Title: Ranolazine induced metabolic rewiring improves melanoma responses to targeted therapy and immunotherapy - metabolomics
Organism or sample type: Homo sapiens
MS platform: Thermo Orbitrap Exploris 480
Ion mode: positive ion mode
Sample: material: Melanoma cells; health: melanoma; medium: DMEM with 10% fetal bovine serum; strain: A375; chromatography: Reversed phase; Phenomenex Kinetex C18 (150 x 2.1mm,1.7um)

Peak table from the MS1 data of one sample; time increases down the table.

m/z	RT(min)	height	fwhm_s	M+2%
254.645	2.80	2.7e5	2	-
377.326	2.80	2.6e5	4	-
313.274	2.80	2.1e5	2	-
358.244	2.80	1.1e5	1	-
376.319	2.80	6.9e4	2	-
255.645	2.80	6.2e4	2	-
355.282	2.81	4.7e5	4	-
233.134	2.81	5.4e4	2	-
420.332	2.81	5.3e4	1	-
193.145	2.81	4.2e4	5	-
337.235	2.81	1.5e5	2	-
152.118	2.81	1.1e5	4	-
100.040	2.81	8.8e4	1	-
425.288	2.81	6.4e4	2	-
190.109	2.81	5.7e4	5	-
558.342	2.81	5.4e4	1	-
128.118	2.82	8.5e5	2	-
140.082	2.82	8.5e5	5	-
126.103	2.82	6.1e5	3	-
97.076	2.82	5.4e5	2	-
110.071	2.82	5.2e5	2	-
101.071	2.82	5.0e5	1	-
111.092	2.82	4.9e5	4	-
112.087	2.82	3.9e5	4	-
70.065	2.82	2.8e5	1	-
122.071	2.82	2.8e5	2	-
98.071	2.82	2.0e5	3	-
138.103	2.82	2.0e5	4	-
315.253	2.82	1.9e5	2	-
131.082	2.82	1.7e5	1	-
136.087	2.82	1.6e5	2	-
140.118	2.82	1.5e5	3	-
86.079	2.82	1.4e5	1	-
129.066	2.82	1.3e5	1	-
72.081	2.82	1.2e5	4	-
101.107	2.82	1.1e5	4	-
84.064	2.82	1.0e5	3	-
125.107	2.82	9.2e4	3	-
103.087	2.82	9.1e4	1	-
100.063	2.82	8.5e4	2	-
311.256	2.82	7.0e4	2	-
142.097	2.82	5.9e4	1	-
86.097	2.82	4.9e4	3	-
99.092	2.83	2.1e5	4	-
114.103	2.83	9.9e4	4	-
129.122	2.83	4.9e4	4	-
98.512	2.84	7.5e5	4	-
350.327	2.84	5.6e5	4	-
112.112	2.84	1.5e5	22	-
183.988	2.84	4.2e4	2	-
174.128	2.84	2.7e5	8	-
333.300	2.84	1.5e5	4	-
356.285	2.84	8.7e4	4	-
112.520	2.84	4.2e4	2	-
450.379	2.84	4.3e5	2	-
90.009	2.85	8.8e4	2	-
554.176	2.85	1.4e5	2	-
227.410	2.85	9.7e4	3	-
371.101	2.85	4.1e4	1	-
754.536	2.86	7.3e5	13	-
780.552	2.86	6.9e5	13	-
766.539	2.86	4.2e5	28	-
153.113	2.86	3.6e5	4	-
768.552	2.86	3.1e5	8	-
806.567	2.86	2.5e5	14	-
647.392	2.86	2.5e5	2	-
728.521	2.86	2.1e5	13	-
167.129	2.86	2.0e5	4	-
756.553	2.86	2.0e5	13	-
169.145	2.86	1.3e5	4	-
832.583	2.86	1.2e5	14	-
283.282	2.86	1.2e5	2	-
179.129	2.86	1.2e5	2	-
383.204	2.86	1.1e5	1	-
181.145	2.86	1.1e5	2	-
716.523	2.86	9.1e4	12	-
192.124	2.86	9.0e4	2	-
180.124	2.86	8.3e4	1	-
111.522	2.86	7.7e4	1	-
455.335	2.86	7.4e4	2	-
740.557	2.86	7.3e4	3	-
798.542	2.86	7.1e4	2	-
86.952	2.86	6.9e4	13	-
196.156	2.86	6.8e4	2	-
770.510	2.86	6.4e4	14	-
284.331	2.86	6.1e4	2	-
858.598	2.86	5.4e4	3	-
816.589	2.86	5.4e4	3	-
750.534	2.86	5.4e4	9	-
762.506	2.86	5.0e4	7	-
451.340	2.86	4.7e4	1	-
814.573	2.86	4.6e4	5	-
183.160	2.86	4.4e4	5	-
856.583	2.86	4.4e4	4	-
748.528	2.86	3.2e5	21	-
572.894	2.86	1.1e5	7	-
213.619	2.86	6.0e4	2	-
233.134	2.86	5.7e4	6	-
254.645	2.87	2.7e5	7	-
188.000	2.87	2.4e5	6	-
234.132	2.87	8.4e5	10	-
123.079	2.87	5.7e5	4	-
378.757	2.87	3.0e5	4	-
235.132	2.87	1.3e5	4	-
255.645	2.87	8.8e4	4	-
791.542	2.87	6.7e4	5	-
717.527	2.87	4.6e4	8	-
256.643	2.87	4.5e4	4	-
751.041	2.87	4.1e4	6	-
523.382	2.88	4.5e5	3	-
722.512	2.88	1.3e5	14	-
775.604	2.88	4.2e4	12	-
683.543	2.88	2.9e5	2	14
84.510	2.88	2.4e5	3	-
236.130	2.88	5.9e4	2	-
688.521	2.88	5.6e4	3	-
769.593	2.88	4.9e4	4	-
522.885	2.88	4.4e4	3	-
239.237	2.88	2.4e5	4	-
749.531	2.88	1.7e5	14	-
794.568	2.88	1.6e5	13	-
783.068	2.88	1.2e5	3	-
769.053	2.88	9.1e4	3	-
357.246	2.88	8.7e4	4	-
795.068	2.88	7.8e4	3	-
782.061	2.88	7.6e4	3	-
708.545	2.88	6.8e4	4	-
348.311	2.88	4.9e4	1	-
739.036	2.88	4.6e4	4	-
808.077	2.88	4.4e4	2	-
742.576	2.88	4.2e4	2	-
813.620	2.88	4.2e4	5	-
67.042	2.89	5.9e4	7	-
425.337	2.89	4.4e4	2	-
523.884	2.90	2.9e5	3	-
140.082	2.90	8.9e5	1	-
95.061	2.90	2.7e5	2	-
96.068	2.90	2.0e5	4	-
84.081	2.90	1.9e5	7	-
151.098	2.90	1.9e5	7	-
107.061	2.90	1.7e5	3	-
72.044	2.90	1.1e5	4	-
68.049	2.90	7.2e4	7	-
71.060	2.90	5.1e4	6	-
399.308	2.91	9.0e4	4	-
738.033	2.91	8.7e4	6	-
571.886	2.91	4.9e4	5	-
438.379	2.91	7.1e4	3	-
376.319	2.91	6.4e4	2	-
131.534	2.92	7.8e4	13	-
508.304	2.93	5.5e4	4	-
128.118	2.94	5.3e5	2	-
256.264	2.94	2.5e5	5	-
155.129	2.94	1.4e5	2	-
169.145	2.94	1.2e5	2	-
175.098	2.94	9.5e4	4	-
394.353	2.94	8.9e4	4	-
100.063	2.94	8.2e4	2	-
350.327	2.94	5.9e4	5	-
140.082	2.94	6.8e5	2	-
194.140	2.94	8.8e4	2	-
120.056	2.94	7.3e4	2	-
115.050	2.94	6.9e4	2	-
121.064	2.94	6.5e4	2	-
197.103	2.94	5.9e4	1	-
381.131	2.95	1.3e5	10	-
90.008	2.95	4.4e4	4	-
284.331	2.96	5.1e4	11	-
540.447	2.96	4.1e4	4	-
146.980	2.97	2.5e5	4	-
110.071	2.97	4.7e5	3	-
86.079	2.97	9.1e4	5	-
123.079	2.97	8.3e5	1	-
128.118	2.97	6.9e5	3	-
97.076	2.97	5.4e5	3	-
95.061	2.97	4.6e5	2	-
122.071	2.97	3.5e5	2	-
179.093	2.97	3.5e5	6	-
101.071	2.97	2.9e5	3	-
98.071	2.97	2.9e5	3	-
96.068	2.97	2.5e5	3	-
125.090	2.97	2.3e5	2	-
136.087	2.97	2.2e5	3	-
114.074	2.97	2.1e5	3	-
100.063	2.97	1.8e5	3	-
107.061	2.97	1.7e5	3	-
96.056	2.97	1.4e5	3	-
101.035	2.97	1.3e5	3	-
131.082	2.97	1.3e5	3	-
84.064	2.97	1.2e5	3	-
138.066	2.97	1.2e5	2	-
129.066	2.97	1.2e5	3	-
135.079	2.97	1.1e5	3	-
121.064	2.97	1.0e5	3	-
120.056	2.97	1.0e5	3	-
72.081	2.97	9.4e4	3	-
496.421	2.97	8.0e4	4	-
154.134	2.97	7.9e4	3	-
174.090	2.97	7.9e4	1	-
149.095	2.97	6.9e4	3	-
